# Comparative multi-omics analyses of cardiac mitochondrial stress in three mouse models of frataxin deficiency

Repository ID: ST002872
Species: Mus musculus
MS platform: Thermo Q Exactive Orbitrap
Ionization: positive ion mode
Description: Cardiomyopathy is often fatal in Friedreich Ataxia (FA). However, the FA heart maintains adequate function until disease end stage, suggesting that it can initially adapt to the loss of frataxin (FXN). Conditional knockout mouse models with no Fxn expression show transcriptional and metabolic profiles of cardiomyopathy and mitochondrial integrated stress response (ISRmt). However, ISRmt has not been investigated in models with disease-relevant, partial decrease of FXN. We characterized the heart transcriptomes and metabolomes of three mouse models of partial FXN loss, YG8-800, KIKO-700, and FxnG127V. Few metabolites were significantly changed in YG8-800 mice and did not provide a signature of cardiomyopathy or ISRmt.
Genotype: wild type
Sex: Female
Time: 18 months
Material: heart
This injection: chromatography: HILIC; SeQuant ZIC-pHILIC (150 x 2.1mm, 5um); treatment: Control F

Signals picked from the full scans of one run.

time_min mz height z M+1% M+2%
8.80 177.066 6.7e4 - - -
8.82 323.088 1.7e5 - - -
8.82 101.060 1.1e5 - - -
8.82 343.234 7.9e4 - - -
8.82 170.096 6.1e4 - - -
8.84 160.122 3.5e5 - - -
8.84 160.146 2.9e5 - - -
8.84 285.129 1.3e5 - - -
8.84 200.068 9.8e4 - - -
8.84 209.059 9.2e4 - - -
8.84 244.103 8.9e4 - - -
8.86 264.050 3.1e5 - - -
8.86 422.180 1.9e5 - - -
8.86 305.027 1.6e5 - - -
8.86 251.124 1.6e5 - - -
8.86 305.243 1.1e5 - - -
8.88 307.222 2.0e5 - - -
8.88 260.080 1.3e5 - - -
8.88 114.055 1.2e5 - - -
8.90 144.065 2.0e5 - - -
8.90 162.058 1.4e5 - - -
8.90 162.092 1.2e5 - - -
8.90 162.156 1.1e5 - - -
8.92 221.186 1.2e5 - - -
8.92 191.164 5.5e4 - - -
8.94 243.183 4.4e5 - - -
8.94 162.095 2.4e5 - - -
8.94 162.132 1.6e5 - - -
8.94 162.167 1.6e5 - - -
8.94 126.066 1.2e5 - - -
8.94 761.220 4.9e4 - - -
8.96 280.070 4.5e5 - - -
8.96 344.098 3.9e5 - - -
8.96 462.176 3.4e5 1 19 -
8.96 233.167 3.0e5 - - -
8.96 122.063 2.7e5 - - -
8.96 102.091 2.5e5 - - -
8.96 212.128 2.3e5 - - -
8.96 122.108 2.3e5 - - -
8.96 245.180 1.7e5 - - -
8.96 423.103 1.6e5 - - -
8.96 283.058 8.3e4 - - -
8.96 407.128 6.4e4 - - -
8.96 280.982 5.7e4 - - -
8.96 286.032 5.0e4 - - -
8.98 326.147 1.3e5 - - -
8.98 226.045 1.3e5 - - -
8.98 149.023 1.1e5 - - -
9.00 136.076 3.7e5 - - -
9.00 165.054 3.1e5 - - -
9.00 137.071 2.6e5 - - -
9.00 267.122 1.6e5 - - -
9.00 232.170 5.9e4 - - -
9.02 97.040 2.8e5 - - -
9.02 73.052 2.7e5 - - -
9.02 205.072 2.6e5 - - -
9.02 110.060 2.0e5 - - -
9.02 76.076 4.8e4 - - -
9.04 319.076 2.0e5 - - -
9.04 446.198 1.8e5 - - -
9.04 439.091 1.6e5 - - -
9.04 139.087 1.5e5 - - -
9.04 98.060 7.2e4 - - -
9.06 86.060 2.1e5 - - -
9.06 341.102 1.8e5 - - -
9.06 128.071 1.7e5 - - -
9.06 568.420 1.5e5 - - -
9.06 169.080 1.3e5 - - -
9.06 392.287 1.3e5 - - -
9.06 218.102 1.2e5 - - -
9.06 228.051 1.2e5 - - -
9.06 218.113 6.5e4 - - -
9.08 206.070 3.6e5 - - -
9.08 265.112 3.3e5 - - -
9.08 342.127 3.1e5 - - -
9.08 144.102 2.9e5 - - -
9.08 244.094 2.4e5 - - -
9.08 147.081 1.9e5 - - -
9.08 190.107 1.3e5 - - -
9.08 153.066 1.3e5 - - -
9.08 80.049 1.2e5 - - -
9.08 242.081 1.2e5 - - -
9.10 119.090 1.8e5 - - -
9.10 149.071 1.7e5 - - -
9.10 115.095 1.5e5 - - -
9.10 136.112 1.2e5 - - -
9.10 167.082 1.2e5 - - -
9.10 160.097 1.1e5 - - -
9.10 248.149 1.0e5 - - -
9.10 227.027 9.5e4 - - -
9.10 168.065 9.4e4 - - -
9.10 180.066 5.4e4 - - -
9.10 213.123 3.9e4 - - -
9.12 205.155 3.3e5 - - -
9.12 161.092 3.2e5 - - -
9.12 234.077 2.5e5 - - -
9.12 203.223 2.2e5 - - -
9.12 225.029 2.2e5 - - -
9.12 221.052 1.8e5 - - -
9.12 278.008 1.8e5 - - -
9.12 87.044 1.7e5 - - -
9.12 266.126 1.5e5 - - -
9.12 118.065 1.3e5 - - -
9.12 389.345 1.2e5 - - -
9.12 226.048 1.1e5 - - -
9.12 120.056 1.0e5 - - -
9.14 245.098 3.2e5 - - -
9.14 267.113 2.5e5 - - -
9.14 272.126 1.9e5 - - -
9.14 276.155 1.6e5 - - -
9.14 124.024 1.5e5 - - -
9.14 259.013 1.2e5 - - -
9.14 363.092 1.2e5 - - -
9.14 286.026 1.1e5 - - -
9.14 324.034 9.6e4 - - -
9.14 685.203 9.5e4 - - -
9.16 122.047 3.1e5 - - -
9.16 194.085 2.9e5 1 24 -
9.16 166.051 2.8e5 - - -
9.16 116.143 2.8e5 - - -
9.16 202.123 2.5e5 - - -
9.16 144.982 1.8e5 - - -
9.16 423.114 1.5e5 - - -
9.16 260.124 1.3e5 - - -
9.16 159.169 1.1e5 - - -
9.16 348.070 1.1e5 - - -
9.16 315.158 1.1e5 - - -
9.16 270.148 1.0e5 - - -
9.16 192.123 9.9e4 - - -
9.16 129.139 9.5e4 - - -
9.16 460.042 8.4e4 - - -
9.16 112.112 8.3e4 - - -
9.16 120.081 8.2e4 - - -
9.16 279.093 8.0e4 - - -
9.16 182.026 6.6e4 - - -
9.16 371.116 4.2e4 - - -
9.18 154.005 2.4e5 - - -
9.18 407.101 2.4e5 - - -
9.18 369.154 1.9e5 - - -
9.18 255.091 1.7e5 - - -
9.18 499.112 1.5e5 - - -
9.18 379.069 1.3e5 - - -
9.18 263.055 1.3e5 - - -
9.18 141.066 1.2e5 - - -
9.18 164.067 1.1e5 - - -
9.18 244.129 1.0e5 - - -
9.18 229.228 9.3e4 - - -
9.18 164.136 8.5e4 - - -
9.18 420.332 7.9e4 - - -
9.18 227.069 7.3e4 - - -
9.18 552.214 6.9e4 - - -
9.18 244.075 4.4e4 - - -
9.18 174.076 4.3e4 - - -
9.20 439.146 1.6e5 - - -
9.20 157.061 1.5e5 - - -
9.20 239.128 1.1e5 - - -
9.20 151.087 1.1e5 - - -
9.20 244.112 1.1e5 - - -
9.20 216.226 1.1e5 - - -
9.20 140.082 8.6e4 - - -
9.20 185.165 8.2e4 - - -
9.20 686.202 7.9e4 - - -
9.20 119.061 7.6e4 - - -
9.20 354.285 6.9e4 - - -
9.20 323.040 6.8e4 - - -
9.20 199.001 6.5e4 - - -
9.20 331.002 6.4e4 - - -
9.23 178.107 2.7e5 - - -
9.23 170.970 1.1e5 - - -
9.23 163.075 1.0e5 - - -
9.23 339.018 9.8e4 - - -
9.23 230.114 8.6e4 - - -
9.23 186.185 8.4e4 - - -
9.23 261.102 8.1e4 - - -
9.23 304.175 7.7e4 - - -
9.23 172.170 7.2e4 - - -
9.23 240.066 7.0e4 - - -
9.23 227.055 5.9e4 - - -
9.23 217.107 5.3e4 - - -
9.23 379.080 4.9e4 - - -
9.23 210.076 4.5e4 - - -
9.23 439.132 4.4e4 - - -
9.25 204.098 2.8e5 - - -
9.25 139.050 2.2e5 - - -
9.25 417.151 1.2e5 - - -
9.25 302.095 1.2e5 - - -
9.25 203.103 1.1e5 - - -
9.25 213.160 1.0e5 - - -
9.25 155.082 9.5e4 - - -
9.25 169.097 6.2e4 - - -
9.25 150.091 5.9e4 - - -
9.25 164.092 5.8e4 - - -
9.25 400.075 5.7e4 - - -
9.25 138.092 5.5e4 - - -
9.25 431.140 5.0e4 - - -
9.25 186.113 5.0e4 - - -
9.25 141.102 4.9e4 - - -
9.25 128.082 4.6e4 - - -
9.25 309.227 4.6e4 - - -
9.25 400.020 4.5e4 - - -
